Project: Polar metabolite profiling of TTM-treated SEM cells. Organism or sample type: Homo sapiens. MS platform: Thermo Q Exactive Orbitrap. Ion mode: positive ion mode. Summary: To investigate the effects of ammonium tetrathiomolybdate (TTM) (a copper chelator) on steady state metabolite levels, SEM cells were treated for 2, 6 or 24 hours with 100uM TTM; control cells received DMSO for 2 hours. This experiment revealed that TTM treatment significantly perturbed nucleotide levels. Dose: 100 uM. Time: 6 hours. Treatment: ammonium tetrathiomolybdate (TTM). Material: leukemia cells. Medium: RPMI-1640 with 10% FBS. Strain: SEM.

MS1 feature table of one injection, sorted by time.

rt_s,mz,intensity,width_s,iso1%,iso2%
977,244.191,1.8e5,101,-,-
977,399.252,1.6e5,129,-,-
977,169.134,1.2e5,93,-,-
977,117.139,1.2e5,366,-,-
977,313.176,1.1e5,157,-,-
977,229.200,1.0e5,104,-,-
977,212.106,9.3e4,68,-,-
977,156.102,9.0e4,116,-,-
978,239.140,7.3e5,172,14,-
978,428.277,2.9e5,57,-,-
978,170.118,1.9e5,345,-,-
978,448.365,1.3e5,68,-,-
978,400.245,1.2e5,82,-,-
978,217.192,9.7e4,67,-,-
978,328.224,9.5e4,56,-,-
978,150.027,9.3e4,368,-,-
979,109.102,2.0e5,172,-,-
979,212.128,1.2e5,110,-,-
980,168.139,4.1e5,172,13,-
980,190.050,1.3e5,433,-,-
982,391.962,1.1e5,233,-,-
985,139.051,1.6e5,146,-,-
1009,117.114,1.1e5,95,-,-
1016,400.889,1.5e5,188,-,-
1033,182.078,9.3e4,218,-,-
1035,147.077,3.7e5,30,-,-
1035,117.066,1.6e5,36,-,-
1035,177.088,1.4e5,41,-,-
1047,311.946,1.0e5,153,-,-
1047,141.051,9.7e4,224,-,-
1051,74.094,8.9e4,22,-,-
1056,375.938,1.6e5,146,-,-
1056,274.995,9.3e4,164,-,-
1057,186.197,3.6e5,446,-,-
1057,351.938,1.9e5,135,-,-
1057,180.045,1.7e5,237,-,-
1057,278.904,1.2e5,96,-,-
1057,197.017,1.1e5,134,-,-
1057,261.122,1.0e5,149,-,-
1064,250.052,1.5e5,158,-,-
1076,452.882,1.8e5,82,-,-
1079,143.040,3.1e5,182,-,-
1079,161.051,1.3e5,157,-,-
1079,193.095,1.0e5,47,-,-
1079,378.902,9.5e4,138,-,-
1081,185.093,1.9e5,5,-,-
1085,140.959,9.4e4,65,-,-
1086,438.843,1.3e5,30,-,-
1086,322.911,1.1e5,201,-,-
1087,374.904,2.5e5,44,18,-
1087,105.066,1.1e5,26,-,-
1088,202.922,1.5e5,13,-,-
1089,296.927,1.1e5,14,-,-
1091,186.945,2.2e5,18,-,-
1091,226.937,1.7e5,11,-,-
1091,292.909,1.5e5,11,-,-
1091,202.934,1.1e5,11,-,-
1092,374.858,9.1e4,8,-,-
1093,356.857,1.5e5,11,-,-
1093,398.874,9.9e4,8,-,-
1094,464.846,1.1e5,11,-,-
1095,179.036,2.8e5,35,-,-
1097,163.133,1.0e5,383,-,-
1098,405.201,1.5e5,25,-,-
1098,202.069,1.4e5,22,-,-
1098,181.034,1.4e5,20,-,-
1099,158.166,3.9e5,188,-,-
1099,214.228,1.0e5,401,-,-
1100,837.730,9.3e4,6,-,-
1101,625.806,8.9e4,5,-,-
1102,625.789,1.2e5,10,-,-
1104,273.168,6.0e5,54,-,-
1105,217.105,6.0e5,44,-,-
1105,425.288,3.0e5,33,-,-
1105,140.972,2.6e5,53,-,-
1105,164.007,1.6e5,47,-,-
1105,317.194,1.3e5,17,-,-
1105,256.059,1.2e5,5,-,-
1105,120.973,1.0e5,8,-,-
1106,105.042,3.3e5,7,-,-
1106,218.187,3.0e5,265,-,-
1106,135.102,2.7e5,492,-,-
1107,166.975,3.0e5,21,-,-
1107,136.022,2.1e5,97,-,-
1107,250.178,1.8e5,38,-,-
1108,261.131,3.7e5,18,-,-
1108,128.992,2.4e5,20,-,-
1108,100.076,1.3e5,439,-,-
1109,169.950,5.5e5,25,-,-
1109,320.905,3.8e5,20,-,-
1109,572.822,2.9e5,8,-,-
1109,792.297,2.5e5,8,-,-
1109,448.865,2.2e5,8,-,-
1109,84.964,1.9e5,10,-,-
1109,355.930,1.8e5,17,-,-
1109,286.929,1.8e5,18,-,-
1109,440.945,1.4e5,15,-,-
1110,707.813,9.3e5,18,-,-
1110,623.830,9.2e5,14,-,-
1110,234.906,9.1e5,23,-,-
1110,519.840,8.2e5,15,-,-
1110,212.033,6.8e5,26,-,-
1110,778.831,5.9e5,22,-,-
1110,674.838,5.3e5,7,-,-
1110,709.785,4.9e5,15,-,-
1110,823.798,4.8e5,14,-,-
1110,917.769,4.6e5,14,-,-
1110,781.306,3.5e5,15,-,-
1110,835.759,3.0e5,15,-,-
1110,173.079,3.0e5,26,-,-
1110,959.759,2.7e5,22,-,-
1110,532.835,2.6e5,21,-,-
1110,728.324,2.2e5,15,-,-
1110,514.835,2.2e5,20,-,-
1110,976.668,1.8e5,16,-,-
1110,75.055,1.8e5,14,-,-
1110,85.220,1.3e5,18,-,-
1110,70.316,1.2e5,20,-,-
1110,70.315,1.1e5,17,-,-
1112,581.840,8.6e5,16,-,-
1112,398.886,7.8e5,21,-,-
1112,234.908,7.4e5,23,-,-
1112,864.787,7.0e5,17,-,-
1112,950.741,6.5e5,9,-,-
1112,813.777,6.5e5,14,-,-
1112,954.687,5.5e5,18,-,-
1112,910.724,5.2e5,14,-,-
1112,848.721,4.9e5,20,-,-
1112,990.760,4.5e5,17,-,-
1112,870.704,4.4e5,11,-,-
1112,526.833,4.3e5,21,-,-
1112,625.804,4.3e5,10,-,-
1112,897.759,4.2e5,11,-,-
1112,594.805,4.1e5,20,-,-
1112,380.850,3.2e5,17,-,-
1112,616.816,2.8e5,17,-,-
1112,213.147,2.6e5,20,-,-
1112,656.834,2.6e5,16,-,-
1112,908.749,2.5e5,23,-,-
1112,834.787,2.5e5,15,-,-
1112,795.740,2.5e5,10,-,-
1112,854.297,2.5e5,11,73,-
1112,719.305,2.4e5,15,-,-
1112,209.973,2.4e5,20,-,-
1112,142.967,2.3e5,17,-,-
1112,866.726,2.0e5,8,-,-
1112,761.296,2.0e5,15,-,-
1112,299.183,1.9e5,38,-,-
1112,822.744,1.9e5,14,-,-
1112,678.773,1.8e5,13,-,-
1112,766.744,1.4e5,9,-,-
1112,624.332,1.2e5,8,-,-
1112,80.085,9.8e4,21,-,-
1113,769.813,9.5e5,16,-,-
1113,729.794,9.1e5,8,-,-
1113,685.831,8.8e5,15,-,-
1113,802.786,7.7e5,11,-,-
1113,634.821,7.5e5,17,-,-
1113,771.785,6.8e5,15,-,-
1113,561.830,6.6e5,16,-,-
1113,895.787,6.2e5,9,-,-
1113,932.705,5.4e5,13,-,-
1113,316.921,4.6e5,25,-,-
1113,426.869,4.4e5,18,-,-
1113,82.027,4.2e5,26,-,-
1113,342.898,4.2e5,23,-,-
1113,770.314,3.2e5,10,-,-
1113,422.886,3.1e5,18,-,-
1113,248.932,3.0e5,20,-,-
1113,842.804,2.8e5,17,-,-
1113,528.855,2.7e5,15,-,-
1113,888.742,2.6e5,23,78,-
1113,815.750,2.5e5,21,-,-
1113,919.741,2.3e5,13,-,-
1113,750.305,2.3e5,17,-,-
1113,946.796,2.3e5,16,-,-
1113,655.332,2.3e5,15,-,-
1113,700.770,2.3e5,13,-,-
1113,865.288,2.0e5,17,-,-
1113,104.993,1.9e5,23,-,-
1113,877.749,1.9e5,30,-,-
1113,298.923,1.9e5,6,-,-
1113,72.758,1.8e5,16,-,-
1113,296.052,1.7e5,16,-,-
1113,72.757,1.7e5,17,-,-
1113,70.754,1.7e5,15,-,-
1113,77.642,1.6e5,20,-,-
1113,77.643,1.6e5,15,-,-
1113,82.089,1.1e5,7,-,-
1114,302.906,9.8e5,20,-,-
1114,968.779,9.2e5,18,-,-
1114,791.796,7.5e5,20,27,-
1114,466.843,7.4e5,10,-,-
1114,550.840,7.0e5,10,-,-
1114,811.805,6.8e5,17,-,-
1114,866.761,6.8e5,16,-,-
1114,875.778,6.7e5,18,-,-
1114,656.804,5.9e5,18,-,-
1114,170.951,5.7e5,17,-,-
1114,358.919,5.4e5,21,-,-
